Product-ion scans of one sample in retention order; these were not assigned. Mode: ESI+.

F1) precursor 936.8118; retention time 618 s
idx	Ion m/z	relative abundance
1	295.237	1
2	311.236	1
3	313.253	1
4	327.290	1
5	563.495	1
6	577.526	1
7	589.520	15
8	591.534	10
9	598.484	1
10	615.527	4
11	617.545	1
12	623.498	1
13	632.622	1
14	637.521	5
15	639.529	2
16	649.518	5
17	651.535	3
18	853.724	2
19	854.730	22
20	901.757	1
21	918.867	1
22	919.771	6
23	930.754	1
24	936.800	100

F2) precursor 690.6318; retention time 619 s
idx	Ion m/z	relative abundance
1	121.102	1
2	135.116	2
3	147.117	3
4	148.120	1
5	149.132	2
6	161.131	3
7	162.136	2
8	165.161	1
9	175.147	2
10	189.162	2
11	204.182	2
12	215.177	1
13	219.208	1
14	230.201	1
15	243.213	2
16	244.213	2
17	247.240	1
18	257.230	1
19	258.229	1
20	259.244	1
21	260.246	2
22	275.267	1
23	288.279	1
24	369.350	50
25	370.355	100
26	371.358	71
27	673.577	3

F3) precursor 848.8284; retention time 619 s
idx	Ion m/z	relative abundance
1	239.237	4
2	245.226	2
3	263.237	5
4	265.252	1
5	313.274	5
6	319.261	1
7	547.471	6
8	549.485	48
9	551.500	76
10	573.665	2
11	575.500	100
12	577.515	35
13	603.532	19
14	813.734	2
15	831.742	7
16	846.059	2

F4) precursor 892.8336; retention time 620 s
idx	Ion m/z	relative abundance
1	59.063	1
2	74.100	1
3	88.074	1
4	88.087	1
5	88.115	3
6	100.116	5
7	323.109	1
8	549.490	2
9	552.498	2
10	575.349	2
11	575.376	9
12	576.524	1
13	577.514	7
14	579.528	9
15	649.535	1
16	827.651	21
17	857.689	5
18	857.720	2
19	875.717	2
20	875.757	4
21	875.847	2
22	875.876	5
23	892.825	100

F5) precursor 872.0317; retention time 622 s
idx	Ion m/z	relative abundance
1	116.143	16
2	252.263	18
3	262.247	31
4	262.256	21
5	263.253	25
6	264.255	6
7	264.267	12
8	265.274	62
9	572.567	36
10	574.480	36
11	575.491	36
12	589.601	9
13	598.496	65
14	600.488	28
15	600.514	19
16	601.519	28
17	614.636	9
18	784.608	11
19	853.875	67
20	854.737	33
21	854.772	100

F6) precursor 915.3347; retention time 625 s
idx	Ion m/z	relative abundance
1	609.867	4
2	610.873	40
3	611.879	42
4	612.884	26
5	613.889	9
6	614.898	1
7	896.873	2
8	915.332	100

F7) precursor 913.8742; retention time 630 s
idx	Ion m/z	relative abundance
1	80.049	6
2	264.265	16
3	265.267	14
4	313.248	9
5	545.498	17
6	565.511	16
7	566.528	16
8	574.499	7
9	589.518	13
10	591.523	6
11	591.543	21
12	592.506	7
13	592.540	12
14	600.507	18
15	601.528	11
16	602.516	22
17	614.503	15
18	614.532	9
19	615.509	8
20	615.532	13
21	615.626	15
22	616.523	8
23	616.539	23
24	626.532	12
25	630.606	8
26	630.630	10
27	631.603	11
28	631.625	12
29	632.633	51
30	633.633	100
31	640.523	8
32	642.560	8
33	855.729	50
34	896.763	18
35	896.816	14
36	913.874	44

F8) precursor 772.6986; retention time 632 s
idx	Ion m/z	relative abundance
1	55.056	1
2	83.089	4
3	100.112	45
4	184.074	5
5	343.195	7
6	344.201	1
7	369.360	1
8	370.358	1
9	370.375	1
10	772.697	100

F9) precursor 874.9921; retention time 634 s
idx	Ion m/z	relative abundance
1	245.228	2
2	263.238	3
3	313.270	2
4	573.665	2
5	575.502	100
6	577.518	80
7	601.516	99
8	603.532	8
9	839.758	2
10	857.755	15

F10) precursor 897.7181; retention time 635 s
idx	Ion m/z	relative abundance
1	264.270	100
2	265.273	25
3	576.515	9
4	600.511	12
5	602.534	9
6	614.619	48
7	615.601	10
8	615.625	71
9	615.659	9
10	883.768	33

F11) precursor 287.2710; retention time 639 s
idx	Ion m/z	relative abundance
1	57.072	6
2	81.073	15
3	88.115	13
4	95.088	8
5	119.090	17
6	147.119	4
7	166.966	12
8	175.151	17
9	183.073	14
10	191.177	9
11	200.142	9
12	203.136	15
13	228.133	13
14	230.203	10
15	231.208	10
16	245.142	7
17	269.158	7
18	270.213	17
19	287.270	100

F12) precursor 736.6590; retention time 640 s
idx	Ion m/z	relative abundance
1	70.067	1
2	88.077	37
3	88.114	12
4	116.143	5
5	179.007	3
6	194.996	1
7	334.165	1
8	350.169	1
9	367.168	1
10	431.262	1
11	431.284	3
12	447.271	1
13	683.559	2
14	701.572	13
15	718.595	2
16	719.579	3
17	736.662	100

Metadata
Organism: Homo sapiens
Method: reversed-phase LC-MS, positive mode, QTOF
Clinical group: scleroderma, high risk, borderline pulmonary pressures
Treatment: rest
Material: plasma
Title: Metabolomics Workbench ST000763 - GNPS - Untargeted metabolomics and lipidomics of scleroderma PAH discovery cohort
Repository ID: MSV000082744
